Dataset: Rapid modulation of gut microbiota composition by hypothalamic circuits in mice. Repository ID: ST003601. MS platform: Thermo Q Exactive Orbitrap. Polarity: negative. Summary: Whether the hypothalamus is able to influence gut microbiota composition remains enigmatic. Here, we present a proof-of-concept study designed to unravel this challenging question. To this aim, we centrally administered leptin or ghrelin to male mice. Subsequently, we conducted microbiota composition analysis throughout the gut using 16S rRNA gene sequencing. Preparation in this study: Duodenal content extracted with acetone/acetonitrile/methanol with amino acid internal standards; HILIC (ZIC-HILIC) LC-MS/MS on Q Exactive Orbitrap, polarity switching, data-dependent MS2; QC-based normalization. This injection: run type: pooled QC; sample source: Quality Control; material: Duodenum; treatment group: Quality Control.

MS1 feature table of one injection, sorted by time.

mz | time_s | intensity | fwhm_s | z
173.058 | 1899 | 2.0e4 | 52 | -
183.005 | 1903 | 1.2e5 | 90 | -
140.011 | 1903 | 6.6e4 | 55 | -
109.017 | 1903 | 2.7e4 | 74 | -
158.048 | 1903 | 1.8e4 | 29 | -
273.076 | 1906 | 3.3e4 | 26 | -
229.016 | 1906 | 2.5e4 | 32 | -
417.873 | 1906 | 2.4e4 | 29 | -
180.925 | 1906 | 2.2e4 | 49 | -
132.988 | 1906 | 2.0e4 | 103 | -
112.992 | 1909 | 5.2e4 | 74 | -
128.930 | 1909 | 2.2e4 | 55 | -
162.078 | 1909 | 1.7e4 | 29 | -
160.016 | 1909 | 1.6e4 | 65 | -
119.987 | 1912 | 3.5e4 | 23 | -
137.968 | 1912 | 2.5e4 | 32 | -
125.026 | 1912 | 2.5e4 | 29 | -
403.307 | 1912 | 2.2e4 | 16 | -
90.981 | 1915 | 1.5e5 | 23 | -
72.943 | 1915 | 1.2e5 | 45 | -
171.079 | 1915 | 3.2e4 | 61 | -
201.998 | 1915 | 2.7e4 | 20 | -
218.877 | 1915 | 2.4e4 | 52 | -
117.930 | 1915 | 2.1e4 | 39 | -
390.855 | 1915 | 1.9e4 | 23 | -
91.015 | 1919 | 4.6e4 | 36 | -
183.019 | 1919 | 2.6e4 | 84 | -
164.073 | 1919 | 1.9e4 | 29 | -
146.973 | 1922 | 5.5e4 | 36 | -
164.012 | 1922 | 3.3e4 | 97 | -
289.068 | 1922 | 2.7e4 | 49 | -
160.063 | 1922 | 1.7e4 | 32 | -
215.033 | 1925 | 2.4e4 | 45 | -
267.021 | 1925 | 2.3e4 | 58 | -
159.079 | 1925 | 2.2e4 | 32 | -
166.055 | 1929 | 2.6e4 | 74 | -
161.915 | 1929 | 2.6e4 | 58 | -
213.000 | 1929 | 2.5e4 | 39 | -
101.026 | 1929 | 2.3e4 | 55 | -
363.835 | 1929 | 2.1e4 | 49 | -
66.010 | 1932 | 4.7e5 | 42 | -
153.870 | 1935 | 2.1e4 | 26 | -
82.030 | 1935 | 1.7e4 | 23 | -
126.982 | 1935 | 1.5e4 | 26 | -
91.002 | 1938 | 5.8e5 | 26 | -
69.009 | 1938 | 9.7e4 | 148 | -
72.993 | 1938 | 8.5e4 | 299 | -
423.276 | 1938 | 2.5e4 | 39 | -
266.151 | 1938 | 2.4e4 | 23 | -
183.055 | 1941 | 6.6e4 | 32 | -
182.969 | 1941 | 3.6e4 | 39 | -
181.901 | 1941 | 3.5e4 | 206 | -
127.005 | 1941 | 2.4e4 | 42 | -
133.997 | 1945 | 3.0e4 | 136 | -
182.966 | 1945 | 2.3e4 | 42 | -
189.863 | 1945 | 2.3e4 | 26 | -
132.022 | 1945 | 1.5e4 | 23 | -
90.982 | 1948 | 1.7e5 | 45 | -
142.012 | 1948 | 1.9e4 | 26 | -
66.010 | 1951 | 4.8e5 | 29 | -
149.989 | 1951 | 3.9e4 | 32 | -
403.307 | 1951 | 2.2e4 | 23 | -
137.968 | 1951 | 1.9e4 | 26 | -
227.950 | 1954 | 1.7e4 | 26 | -
86.997 | 1958 | 2.0e4 | 29 | -
120.929 | 1961 | 1.9e4 | 42 | -
